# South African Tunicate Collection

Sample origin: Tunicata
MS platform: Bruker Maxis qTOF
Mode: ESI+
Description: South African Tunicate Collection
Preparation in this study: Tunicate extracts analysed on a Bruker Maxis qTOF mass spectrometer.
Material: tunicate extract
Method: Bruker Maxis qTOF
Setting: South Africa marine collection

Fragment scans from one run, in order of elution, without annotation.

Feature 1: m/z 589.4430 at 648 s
108.020:21 121.065:29 133.100:33 142.061:23 147.041:27 168.070:25 175.133:22 177.088:32 193.053:50 195.064:28 207.138:30 211.058:82 213.078:80 247.097:33 267.125:22 289.113:27 294.127:35 303.150:29 310.133:36 367.135:76 381.259:27 418.233:42 419.241:58 420.234:33 423.200:25 463.306:61 464.308:23 479.258:91 480.264:44 509.389:24 531.361:25 533.391:31 535.324:27 586.434:27 587.430:37 589.443:999

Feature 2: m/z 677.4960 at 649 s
116.095:21 149.098:20 156.078:32 161.133:32 169.050:15 184.073:26 194.130:19 208.133:25 222.117:32 230.119:17 239.100:18 248.130:19 250.147:52 258.161:20 279.128:23 287.148:26 293.177:33 294.132:60 295.137:40 302.136:16 303.139:15 335.215:37 417.293:22 421.263:35 422.257:23 477.320:20 492.329:19 502.318:31 512.251:21 552.341:15 591.375:15 674.463:291 674.557:36 675.375:22 675.464:135 677.496:999

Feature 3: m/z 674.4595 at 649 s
137.042:65 147.081:76 149.056:70 165.095:70 166.096:156 171.061:63 176.153:65 184.080:91 208.140:77 215.087:93 230.116:64 237.076:69 250.147:130 251.095:165 269.106:69 271.156:84 287.266:63 293.170:226 294.134:221 321.203:89 335.225:113 361.234:69 391.277:149 425.220:72 477.322:156 478.322:66 502.302:63 533.379:66 535.520:95 655.510:69 671.459:116 671.501:97 671.643:85 672.454:178 672.534:184 674.458:999

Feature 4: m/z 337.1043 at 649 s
109.064:79 141.087:67 214.867:66 221.125:66 293.170:43 299.746:68 321.313:92 335.176:43 335.221:53 335.287:45 337.105:999

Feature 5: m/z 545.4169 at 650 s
135.119:23 147.115:45 171.063:24 184.074:24 194.193:28 214.157:28 216.176:23 243.104:26 293.135:48 333.180:25 334.172:44 419.270:35 420.271:40 521.870:28 528.355:28 543.383:46 543.466:75 543.556:20 545.418:999

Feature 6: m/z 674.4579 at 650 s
209.128:70 211.088:81 215.084:99 228.099:71 230.118:96 237.114:90 248.126:88 250.143:141 265.139:81 269.102:81 270.108:80 271.110:71 276.138:79 293.177:174 294.132:127 295.136:170 325.165:82 326.168:130 327.169:73 335.221:144 391.334:67 421.253:103 422.258:69 456.303:67 477.317:75 497.363:84 529.373:88 540.359:69 551.335:97 611.467:80 671.506:98 671.619:69 672.395:72 672.449:113 672.538:276 674.460:999

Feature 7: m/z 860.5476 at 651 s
184.074:162 296.176:71 303.119:73 312.155:108 314.178:91 332.186:107 360.178:123 361.180:72 376.176:92 379.195:86 390.205:65 402.196:77 415.175:184 416.172:113 433.257:75 527.294:112 528.299:109 573.381:73 637.305:108 688.393:84 691.449:108 692.440:73 731.415:86 732.424:83 740.502:112 749.439:126 750.430:68 798.518:68 800.533:126 856.570:129 856.656:104 857.580:152 857.674:82 858.533:391 858.665:98 860.551:999

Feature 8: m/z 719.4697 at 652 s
121.102:68 137.136:36 141.097:41 149.112:41 184.074:251 185.077:46 189.095:37 193.073:38 201.129:40 239.099:39 279.157:65 305.215:41 316.296:40 325.086:60 335.223:37 369.168:37 370.331:44 419.204:52 421.135:43 477.206:38 495.233:51 533.268:118 550.363:49 569.313:37 589.338:67 596.239:41 604.464:57 607.347:256 608.349:52 622.170:43 707.761:37 715.583:56 716.564:77 717.506:63 717.568:128 719.471:999

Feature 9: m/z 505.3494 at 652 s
121.099:55 135.082:81 175.143:77 205.168:57 268.295:66 281.099:88 317.806:60 332.259:57 344.254:85 380.276:63 393.222:59 449.232:66 457.982:81 467.798:66 495.865:91 502.398:263 503.401:134 505.351:999

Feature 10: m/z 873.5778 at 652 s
184.071:120 194.105:61 208.215:66 280.163:78 286.140:64 326.182:147 327.167:52 339.261:60 344.178:93 345.183:113 349.184:64 351.159:66 354.165:75 372.181:60 374.177:53 380.255:64 390.196:59 405.230:57 451.249:62 465.269:57 507.305:56 522.320:59 543.474:59 605.393:66 631.401:66 640.384:70 692.474:60 701.433:76 752.520:86 753.533:56 760.551:58 812.517:126 813.559:258 814.554:104 816.532:54 873.568:999

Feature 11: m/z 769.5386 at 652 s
168.083:89 184.073:764 260.166:118 270.146:100 286.148:129 288.160:184 304.161:85 305.149:84 306.169:82 316.158:83 332.150:115 334.166:301 363.243:86 379.231:68 421.252:144 428.200:71 430.290:150 477.320:112 486.278:75 486.355:77 493.276:68 519.293:68 573.332:95 581.387:98 585.510:77 602.365:95 605.401:125 662.386:76 692.518:92 709.497:81 712.475:93 713.476:137 714.485:189 766.562:100 767.559:100 769.530:999

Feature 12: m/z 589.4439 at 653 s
111.043:13 121.060:21 127.035:20 137.066:21 156.077:30 157.076:10 170.090:13 177.161:13 180.065:12 186.086:46 193.054:18 194.051:25 199.092:21 202.169:17 207.149:14 208.135:14 211.059:54 223.091:12 240.178:14 243.112:11 260.201:12 337.160:12 419.246:24 421.242:11 463.308:26 464.304:13 503.335:15 518.042:14 527.208:13 531.367:39 544.220:14 547.501:13 586.439:17 586.509:11 587.448:16 589.445:999

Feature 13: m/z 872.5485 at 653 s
153.052:40 184.073:38 299.162:37 307.226:33 316.187:40 326.174:91 327.184:34 336.163:53 344.187:100 345.184:50 354.173:51 372.178:118 390.192:124 391.190:68 434.230:35 446.261:43 451.241:38 465.829:35 507.313:38 508.302:35 531.293:34 605.401:46 679.459:46 700.396:47 752.508:48 754.541:57 760.421:72 791.582:45 792.575:49 812.526:132 813.542:84 814.560:87 815.560:43 869.573:68 869.685:34 872.547:999

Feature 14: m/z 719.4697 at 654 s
109.106:54 116.097:50 117.068:59 124.999:43 152.056:45 168.082:41 177.160:50 183.983:53 184.074:334 267.084:42 279.157:49 285.104:70 311.269:43 319.153:58 325.266:41 391.281:35 477.205:48 495.224:43 532.259:39 547.345:37 549.335:41 576.529:44 589.322:43 590.350:36 607.340:148 608.353:74 617.382:44 646.395:58 661.451:37 702.556:38 715.497:46 716.434:43 716.524:73 717.499:86 717.547:61 719.470:999

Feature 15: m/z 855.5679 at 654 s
125.005:109 179.183:75 184.075:513 208.005:76 225.080:74 228.060:78 235.172:92 254.087:78 271.190:200 284.227:82 313.272:75 341.224:99 342.173:104 353.155:82 369.220:132 378.192:113 391.193:100 397.210:111 415.223:347 421.253:277 433.235:117 437.306:83 477.317:191 516.322:220 517.334:111 568.319:76 572.389:298 605.405:117 606.402:83 679.512:111 738.483:149 794.522:78 799.529:119 800.526:92 853.567:203 855.567:999

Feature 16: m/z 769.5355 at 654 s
105.060:118 168.076:147 184.073:999 186.079:108 242.157:147 270.146:189 281.134:134 314.140:206 316.149:119 318.219:136 332.144:240 333.164:116 334.168:310 336.215:112 341.299:124 374.152:115 389.205:226 401.248:130 421.256:470 422.266:140 430.291:344 431.293:144 487.355:125 572.400:116 590.487:147 597.388:214 600.352:151 602.358:116 605.405:150 632.487:121 712.467:174 714.497:200 765.553:170 766.556:295 767.558:128 769.530:745

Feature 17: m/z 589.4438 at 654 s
91.055:15 109.101:21 111.046:12 120.036:15 127.041:16 145.103:11 156.079:24 166.992:16 186.086:23 190.157:20 193.061:12 199.112:13 207.072:22 208.069:13 211.056:11 225.076:29 226.076:17 250.179:17 276.234:14 310.319:13 399.339:14 412.259:11 412.389:17 419.238:14 420.240:18 463.302:18 476.322:15 479.262:11 479.307:15 531.373:30 552.314:14 556.483:11 587.354:16 587.434:27 587.510:12 589.444:999

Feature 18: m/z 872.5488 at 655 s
184.073:43 308.166:35 326.176:112 327.176:40 336.163:30 337.167:23 344.185:95 345.183:60 354.171:68 355.169:37 372.180:83 390.192:98 391.193:50 408.209:23 464.255:32 506.276:25 576.389:30 595.398:24 605.403:42 619.413:36 620.448:24 640.387:38 692.497:33 700.398:39 752.506:47 753.510:39 757.468:24 791.572:33 793.592:23 812.525:118 813.551:116 814.558:59 815.575:39 869.585:47 870.580:25 872.548:999

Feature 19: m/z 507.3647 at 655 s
91.057:61 121.102:78 132.082:81 133.101:72 211.062:117 337.136:88 368.229:86 392.792:67 395.220:64 460.334:88 489.285:68 493.433:60 503.824:70 504.396:67 505.373:53 505.422:85 507.367:999

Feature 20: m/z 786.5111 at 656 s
168.077:28 184.074:107 185.074:24 207.997:23 216.104:22 254.155:50 263.123:22 272.162:22 273.151:51 282.152:36 288.123:22 300.160:142 301.167:44 309.142:23 318.171:85 328.153:96 329.154:22 346.165:242 347.169:95 364.175:61 442.218:29 554.346:62 593.422:32 605.393:22 614.367:84 666.464:45 670.425:34 674.386:37 705.535:26 726.492:167 727.509:84 728.518:26 782.592:28 783.559:27 784.576:32 786.512:999

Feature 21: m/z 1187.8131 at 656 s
602.439:60 603.443:31 605.403:999 606.406:410 607.408:120

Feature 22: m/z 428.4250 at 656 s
95.084:79 122.104:58 184.075:36 223.134:43 230.189:125 272.202:39 426.410:69 428.426:999

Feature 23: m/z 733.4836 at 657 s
121.101:54 163.077:128 181.051:116 184.073:461 185.074:56 205.085:56 209.080:54 235.064:61 253.074:85 271.087:54 287.137:73 297.240:56 311.242:55 354.225:75 362.162:63 383.211:140 397.112:52 449.218:114 492.262:111 495.315:72 495.355:65 521.306:106 561.342:102 562.337:56 563.360:60 573.514:84 621.366:183 622.367:79 624.406:58 664.558:72 702.548:75 730.415:61 730.534:135 730.693:71 731.542:138 733.485:999

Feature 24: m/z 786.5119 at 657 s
184.075:61 254.155:52 272.164:33 273.151:29 282.149:93 300.162:137 301.163:32 310.145:21 318.172:111 319.171:24 328.155:73 346.165:245 347.171:64 348.170:17 364.177:64 402.228:18 420.239:28 442.218:21 502.241:18 531.292:26 554.344:28 555.342:18 614.364:100 615.375:22 616.384:18 666.469:52 667.478:19 670.429:17 671.428:19 674.387:37 675.390:22 726.491:153 727.499:77 728.509:32 783.559:21 786.512:999

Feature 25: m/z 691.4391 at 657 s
161.098:53 177.093:37 184.073:67 187.076:66 189.090:56 205.087:218 206.090:52 216.100:32 216.140:43 223.095:60 228.088:34 233.083:277 234.085:39 234.148:51 251.093:584 252.096:86 269.103:64 280.159:33 284.149:48 308.152:54 404.201:33 407.172:33 516.327:52 517.330:45 519.293:55 520.323:33 576.348:85 577.356:42 605.418:33 628.455:94 629.464:46 631.420:85 632.437:46 688.477:708 689.480:464 691.441:999

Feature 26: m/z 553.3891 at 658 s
121.103:35 147.112:39 264.272:68 270.273:29 282.280:36 300.292:38 305.298:46 310.231:35 318.319:47 329.223:43 376.283:65 533.335:46 536.529:40 549.511:32 549.889:41 550.380:37 550.637:74 551.376:81 551.452:87 551.623:70 553.389:999

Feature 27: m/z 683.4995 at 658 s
161.063:130 184.073:125 225.072:125 234.146:122 244.133:199 245.217:113 246.143:130 251.093:347 260.133:121 262.147:160 268.739:152 288.116:119 290.136:140 306.140:158 308.151:420 335.221:229 364.216:118 407.237:204 424.251:125 430.290:119 431.239:155 494.346:198 495.350:144 497.314:107 514.311:249 519.367:660 520.367:442 574.332:209 576.344:144 610.464:127 624.491:110 626.437:290 628.458:537 680.488:118 680.602:136 683.496:999

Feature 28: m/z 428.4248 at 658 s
107.082:71 142.119:93 160.134:43 177.086:67 177.168:66 228.172:53 230.190:81 231.192:63 244.196:50 356.326:43 385.181:46 391.294:75 409.408:44 426.283:104 426.356:52 426.410:192 428.424:999

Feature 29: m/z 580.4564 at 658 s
107.049:109 133.064:253 150.093:101 161.061:333 163.111:111 165.126:90 179.071:360 189.061:185 190.125:189 192.138:165 207.067:875 208.070:114 218.121:88 220.098:95 225.077:999 226.081:128 236.133:219 246.112:112 262.111:209 264.123:910 265.125:175 280.118:168 281.138:581 282.135:437 283.144:88 299.149:423 336.181:150 337.202:180 338.195:388 392.253:89 394.254:87 411.275:483 412.283:144 467.333:86 523.398:90 578.470:92

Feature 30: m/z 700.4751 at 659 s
165.053:39 184.072:44 187.078:31 193.082:27 219.104:46 228.141:51 229.123:24 237.114:35 246.150:57 256.133:124 265.109:56 267.088:28 274.144:84 275.146:40 282.152:24 292.159:62 293.157:30 302.139:80 317.168:37 320.150:358 321.154:51 346.166:32 397.222:29 416.203:62 420.236:26 528.326:171 529.328:67 561.526:59 584.390:29 588.352:61 589.355:34 640.455:211 641.459:69 645.433:25 698.507:32 700.475:999

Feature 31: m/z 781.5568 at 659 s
168.082:84 184.073:677 185.080:66 245.153:76 254.158:145 255.134:71 272.165:214 273.152:93 282.150:353 283.135:74 284.171:67 300.161:545 305.146:61 317.171:74 318.172:388 319.168:81 328.153:359 346.164:999 347.164:228 364.174:320 420.242:240 531.284:61 532.365:92 554.340:104 587.349:79 592.384:66 614.369:220 615.361:61 666.468:132 670.437:75 674.389:153 704.515:77 726.492:622 727.497:156 779.567:133 781.555:204

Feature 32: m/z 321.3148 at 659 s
229.995:78 305.299:55 319.185:59 319.213:79 321.318:999

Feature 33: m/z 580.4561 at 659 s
105.072:105 109.105:122 133.066:176 150.091:117 161.062:160 163.112:202 179.071:260 190.127:99 192.141:90 197.083:104 207.064:345 208.069:85 218.117:172 219.121:81 220.098:81 225.076:724 226.081:121 236.126:287 243.088:85 246.112:114 262.111:122 264.125:999 265.127:193 280.125:136 280.265:87 281.139:320 282.131:341 299.146:143 301.143:99 336.182:178 338.200:461 339.195:121 411.272:196 412.273:91 448.304:93 523.407:196

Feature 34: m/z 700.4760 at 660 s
165.053:23 173.059:12 184.070:12 187.073:10 201.128:10 219.104:10 228.139:37 246.149:34 256.134:81 257.135:17 261.112:12 274.145:58 275.149:16 284.132:23 292.155:48 302.140:76 303.143:23 317.177:11 320.151:246 321.154:35 376.213:13 416.206:60 417.216:11 445.255:15 476.222:16 528.330:132 529.335:55 561.524:12 584.392:22 588.349:56 589.354:22 640.455:139 641.460:51 642.459:12 697.517:12 700.477:999

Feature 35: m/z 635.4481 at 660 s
95.086:30 131.087:33 137.136:22 159.081:23 162.133:30 175.149:23 213.135:41 299.080:23 391.169:21 393.188:21 409.183:121 410.180:32 411.204:53 412.203:20 433.365:48 457.327:23 505.317:51 521.310:137 522.315:22 523.323:78 524.325:39 525.334:20 589.460:20 620.487:22 632.451:25 633.436:532 635.449:999

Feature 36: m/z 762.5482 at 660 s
150.066:110 168.078:151 184.074:320 254.150:73 272.163:71 291.158:86 300.160:232 300.201:75 301.167:80 305.153:87 310.137:55 318.164:102 320.263:60 324.169:65 328.148:109 334.271:53 343.233:57 346.167:232 347.175:67 420.238:287 421.240:85 435.293:69 509.357:67 533.372:64 535.327:71 577.559:58 592.386:67 593.401:61 647.443:93 648.451:77 649.470:85 705.533:102 706.542:59 759.574:413 760.575:351 762.548:999

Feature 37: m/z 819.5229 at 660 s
119.049:69 125.003:72 158.949:69 180.111:67 184.075:635 221.145:68 257.124:89 259.095:98 287.099:73 323.117:88 356.190:68 417.259:79 420.232:69 469.770:74 469.856:67 475.231:121 587.360:79 644.406:90 647.389:74 648.382:115 657.640:81 699.473:105 700.483:94 704.433:123 707.393:82 717.487:89 756.543:197 757.555:98 759.506:176 760.504:163 761.499:93 816.057:71 816.557:395 817.565:316 817.674:108 819.522:999

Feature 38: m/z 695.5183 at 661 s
165.053:78 183.067:62 184.075:107 201.128:91 228.140:223 229.126:118 246.149:289 256.134:459 257.139:76 258.143:92 261.112:86 274.146:298 284.130:89 292.157:212 302.139:438 320.150:999 321.151:135 358.194:77 376.208:192 394.222:151 416.204:232 445.253:76 476.231:90 506.347:228 507.349:132 528.329:552 584.381:65 588.352:284 618.473:85 619.474:85 640.455:588 691.502:100 692.449:210 692.514:123 693.468:133 695.509:143

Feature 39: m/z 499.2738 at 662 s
107.045:34 109.067:138 110.068:35 137.062:67 145.055:54 153.056:154 154.052:37 154.080:42 159.120:54 161.130:37 171.110:35 174.090:47 181.050:999 182.053:72 182.075:60 183.058:40 199.061:306 200.060:37 255.123:666 256.126:117 268.309:48 293.184:49 455.316:51 497.370:48 499.273:419

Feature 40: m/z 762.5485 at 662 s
126.059:50 168.080:108 169.085:50 184.076:211 268.185:64 303.217:113 305.158:70 310.143:53 317.220:56 320.151:58 334.274:88 346.170:96 364.179:127 377.299:53 379.221:53 393.236:52 420.239:67 435.282:63 476.299:63 500.317:51 532.352:62 535.322:55 554.926:51 577.560:52 592.380:110 647.441:167 649.452:63 701.490:57 705.553:56 758.568:66 759.000:79 759.573:284 759.682:62 760.495:62 760.576:331 762.549:999
